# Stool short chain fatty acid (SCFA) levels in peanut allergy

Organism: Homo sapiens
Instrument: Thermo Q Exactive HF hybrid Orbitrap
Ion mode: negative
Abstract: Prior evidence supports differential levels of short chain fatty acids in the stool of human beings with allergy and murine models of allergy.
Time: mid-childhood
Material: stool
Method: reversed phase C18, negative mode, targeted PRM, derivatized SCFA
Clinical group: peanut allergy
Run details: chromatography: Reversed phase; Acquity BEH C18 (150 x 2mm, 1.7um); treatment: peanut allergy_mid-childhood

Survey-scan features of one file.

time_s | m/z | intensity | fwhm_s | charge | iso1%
615 | 164.046 | 2.4e6 | 7 | 1 | 8
615 | 326.188 | 5.4e4 | 20 | - | -
615 | 210.052 | 1.1e5 | 9 | - | -
615 | 174.030 | 8.1e4 | 3 | - | -
615 | 317.100 | 7.9e4 | 36 | - | -
615 | 241.073 | 7.4e4 | 18 | - | -
615 | 380.159 | 6.8e4 | 12 | - | -
615 | 290.101 | 6.6e4 | 13 | - | -
615 | 227.057 | 6.0e4 | 2 | - | -
615 | 291.100 | 5.5e4 | 5 | - | -
615 | 156.077 | 5.4e4 | 19 | - | -
615 | 165.030 | 5.2e4 | 2 | - | -
616 | 185.057 | 8.5e4 | 6 | - | -
616 | 254.068 | 7.0e4 | 14 | - | -
616 | 259.084 | 6.7e4 | 20 | - | -
616 | 160.087 | 5.8e4 | 7 | - | -
616 | 172.072 | 5.5e4 | 22 | - | -
617 | 264.992 | 1.0e5 | 12 | - | -
617 | 154.025 | 5.3e4 | 6 | - | -
617 | 199.083 | 5.5e4 | 3 | - | -
618 | 318.121 | 7.0e4 | 36 | - | -
618 | 364.128 | 5.8e4 | 5 | - | -
618 | 187.073 | 2.0e5 | 6 | - | -
618 | 156.041 | 1.1e5 | 13 | - | -
618 | 174.030 | 8.6e4 | 7 | - | -
618 | 261.074 | 8.1e4 | 37 | - | -
618 | 254.090 | 7.9e4 | 21 | - | -
618 | 252.074 | 7.4e4 | 16 | - | -
618 | 174.049 | 7.2e4 | 21 | - | -
618 | 244.103 | 6.8e4 | 6 | - | -
618 | 299.101 | 6.8e4 | 3 | - | -
618 | 319.106 | 6.4e4 | 12 | - | -
618 | 340.128 | 6.4e4 | 5 | - | -
618 | 360.143 | 6.4e4 | 3 | - | -
618 | 189.060 | 6.3e4 | 9 | - | -
618 | 354.143 | 6.2e4 | 10 | - | -
618 | 340.153 | 6.1e4 | 5 | - | -
618 | 332.111 | 6.0e4 | 8 | - | -
618 | 198.067 | 5.9e4 | 9 | - | -
618 | 341.112 | 5.9e4 | 6 | - | -
618 | 279.121 | 5.9e4 | 9 | - | -
618 | 165.030 | 5.5e4 | 8 | - | -
618 | 203.105 | 5.4e4 | 3 | - | -
618 | 175.051 | 5.4e4 | 2 | - | -
618 | 268.132 | 5.4e4 | 19 | - | -
618 | 281.090 | 5.3e4 | 7 | - | -
618 | 313.142 | 5.2e4 | 3 | - | -
619 | 177.066 | 7.0e4 | 9 | - | -
620 | 190.038 | 5.4e4 | 9 | - | -
620 | 358.127 | 5.6e4 | 7 | - | -
620 | 221.087 | 5.4e4 | 6 | - | -
620 | 305.137 | 6.2e4 | 8 | - | -
620 | 199.083 | 5.5e4 | 3 | - | -
621 | 163.098 | 6.1e4 | 3 | - | -
621 | 263.115 | 5.6e4 | 8 | - | -
622 | 205.966 | 6.3e4 | 40 | - | -
623 | 230.079 | 5.0e4 | 4 | - | -
623 | 303.111 | 4.8e4 | 10 | - | -
623 | 218.962 | 1.6e5 | 5 | - | -
623 | 163.025 | 6.2e4 | 3 | - | -
624 | 175.051 | 5.9e4 | 5 | - | -
624 | 311.101 | 5.3e4 | 11 | - | -
624 | 216.965 | 4.4e5 | 5 | - | -
624 | 174.086 | 5.9e4 | 5 | - | -
624 | 264.074 | 5.8e4 | 9 | - | -
624 | 160.087 | 5.6e4 | 3 | - | -
624 | 177.066 | 4.9e4 | 3 | - | -
625 | 200.082 | 5.8e4 | 9 | - | -
626 | 356.148 | 7.2e4 | 53 | - | -
626 | 174.030 | 6.9e4 | 3 | - | -
626 | 301.142 | 6.4e4 | 32 | - | -
626 | 281.079 | 6.4e4 | 11 | - | -
626 | 205.092 | 6.3e4 | 46 | - | -
626 | 352.128 | 6.1e4 | 11 | - | -
626 | 301.117 | 5.6e4 | 3 | - | -
626 | 211.039 | 4.9e4 | 4 | - | -
627 | 156.040 | 9.7e4 | 3 | - | -
627 | 343.127 | 7.5e4 | 29 | - | -
627 | 263.079 | 6.2e4 | 4 | - | -
627 | 360.133 | 5.8e4 | 4 | - | -
627 | 340.127 | 5.4e4 | 5 | - | -
627 | 202.039 | 4.9e4 | 3 | - | -
627 | 344.148 | 7.4e4 | 26 | - | -
627 | 184.028 | 6.4e4 | 5 | - | -
627 | 170.035 | 6.1e4 | 8 | - | -
628 | 275.011 | 8.2e4 | 21 | - | -
628 | 226.966 | 8.0e4 | 4 | - | -
629 | 185.057 | 9.5e4 | 25 | - | -
629 | 174.030 | 7.8e4 | 4 | - | -
629 | 358.127 | 7.6e4 | 29 | - | -
629 | 251.090 | 6.9e4 | 13 | - | -
629 | 242.087 | 6.8e4 | 5 | - | -
629 | 381.143 | 6.5e4 | 43 | - | -
629 | 263.115 | 6.3e4 | 8 | - | -
629 | 326.101 | 6.2e4 | 10 | - | -
629 | 256.103 | 6.0e4 | 12 | - | -
629 | 175.081 | 5.6e4 | 10 | - | -
629 | 165.030 | 5.5e4 | 9 | - | -
629 | 179.045 | 8.3e4 | 36 | - | -
629 | 216.077 | 7.5e4 | 17 | - | -
629 | 180.052 | 7.1e4 | 14 | - | -
629 | 255.110 | 6.4e4 | 10 | - | -
629 | 190.038 | 6.2e4 | 6 | - | -
629 | 205.966 | 5.8e4 | 4 | - | -
629 | 367.164 | 5.6e4 | 7 | - | -
629 | 360.143 | 5.6e4 | 5 | - | -
629 | 338.149 | 5.5e4 | 6 | - | -
629 | 273.074 | 5.5e4 | 3 | - | -
629 | 317.127 | 5.5e4 | 8 | - | -
629 | 160.087 | 5.2e4 | 3 | - | -
629 | 203.104 | 5.1e4 | 3 | - | -
630 | 285.122 | 5.4e4 | 4 | - | -
631 | 301.117 | 6.9e4 | 7 | - | -
631 | 305.137 | 6.5e4 | 3 | - | -
631 | 189.061 | 6.3e4 | 3 | - | -
631 | 332.138 | 5.6e4 | 10 | - | -
631 | 214.092 | 5.5e4 | 3 | - | -
631 | 392.159 | 6.2e4 | 12 | - | -
631 | 268.132 | 5.5e4 | 15 | - | -
631 | 156.077 | 5.7e4 | 11 | - | -
631 | 307.143 | 5.6e4 | 10 | - | -
632 | 269.090 | 7.7e4 | 8 | - | -
632 | 264.074 | 7.4e4 | 8 | - | -
632 | 182.093 | 6.7e4 | 26 | - | -
632 | 364.128 | 6.5e4 | 13 | - | -
633 | 320.127 | 1.0e5 | 32 | - | -
633 | 174.030 | 8.4e4 | 6 | - | -
633 | 282.100 | 6.7e4 | 74 | - | -
633 | 263.126 | 6.3e4 | 10 | - | -
633 | 315.133 | 6.1e4 | 25 | - | -
634 | 310.117 | 6.5e4 | 13 | - | -
634 | 231.063 | 6.2e4 | 23 | - | -
634 | 245.068 | 6.2e4 | 12 | - | -
634 | 281.090 | 6.2e4 | 7 | - | -
634 | 200.082 | 6.1e4 | 12 | - | -
634 | 174.049 | 7.5e4 | 31 | - | -
634 | 180.088 | 7.0e4 | 21 | - | -
634 | 229.050 | 6.4e4 | 5 | - | -
634 | 216.077 | 5.8e4 | 3 | - | -
635 | 252.074 | 6.8e4 | 9 | - | -
635 | 297.153 | 6.4e4 | 4 | - | -
635 | 334.117 | 6.3e4 | 7 | - | -
635 | 248.960 | 6.0e4 | 7 | - | -
636 | 201.097 | 6.5e4 | 17 | - | -
636 | 177.066 | 6.5e4 | 23 | - | -
636 | 311.101 | 6.4e4 | 18 | - | -
637 | 311.169 | 6.1e4 | 2 | - | -
637 | 317.127 | 5.5e4 | 1 | - | -
637 | 159.040 | 6.1e4 | 45 | - | -
638 | 229.109 | 7.3e4 | 37 | - | -
638 | 281.080 | 6.6e4 | 4 | - | -
638 | 202.081 | 6.5e4 | 25 | - | -
638 | 264.074 | 6.2e4 | 4 | - | -
638 | 392.159 | 5.8e4 | 8 | - | -
638 | 151.025 | 5.1e4 | 4 | - | -
638 | 321.132 | 7.2e4 | 12 | - | -
638 | 268.121 | 7.0e4 | 21 | - | -
638 | 302.126 | 6.2e4 | 12 | - | -
638 | 326.101 | 5.8e4 | 15 | - | -
638 | 263.115 | 5.6e4 | 5 | - | -
638 | 320.137 | 5.1e4 | 4 | - | -
638 | 390.144 | 5.0e4 | 3 | - | -
638 | 161.056 | 4.9e4 | 5 | - | -
639 | 360.143 | 6.2e4 | 6 | - | -
639 | 153.049 | 6.1e4 | 18 | - | -
639 | 214.092 | 7.2e4 | 14 | - | -
639 | 299.101 | 6.2e4 | 12 | - | -
639 | 259.084 | 6.1e4 | 5 | - | -
639 | 279.121 | 5.9e4 | 12 | - | -
639 | 323.126 | 5.3e4 | 6 | - | -
639 | 250.073 | 5.3e4 | 3 | - | -
640 | 168.056 | 5.7e4 | 6 | - | -
640 | 184.028 | 5.5e4 | 4 | - | -
641 | 180.052 | 6.1e4 | 5 | - | -
641 | 199.083 | 5.4e4 | 6 | - | -
642 | 319.143 | 6.2e4 | 17 | - | -
642 | 263.079 | 6.2e4 | 5 | - | -
642 | 285.122 | 6.1e4 | 3 | - | -
642 | 189.061 | 6.1e4 | 5 | - | -
642 | 354.143 | 5.8e4 | 14 | - | -
642 | 229.050 | 5.1e4 | 8 | - | -
642 | 170.035 | 7.3e4 | 10 | - | -
642 | 251.069 | 6.7e4 | 13 | - | -
642 | 345.132 | 6.4e4 | 16 | - | -
642 | 281.090 | 5.7e4 | 4 | - | -
642 | 231.108 | 5.1e4 | 4 | - | -
642 | 190.109 | 4.9e4 | 6 | - | -
642 | 261.090 | 6.2e4 | 4 | - | -
642 | 173.057 | 5.9e4 | 5 | - | -
642 | 340.153 | 5.1e4 | 6 | - | -
643 | 300.110 | 6.7e4 | 30 | - | -
643 | 203.105 | 6.6e4 | 11 | - | -
644 | 250.120 | 7.1e4 | 4 | - | -
644 | 305.137 | 6.9e4 | 11 | - | -
644 | 360.143 | 6.0e4 | 4 | - | -
644 | 320.137 | 6.0e4 | 5 | - | -
644 | 190.038 | 5.2e4 | 6 | - | -
645 | 328.153 | 4.9e4 | 6 | - | -
646 | 159.040 | 5.5e4 | 4 | - | -
647 | 284.104 | 2.7e5 | 5 | - | -
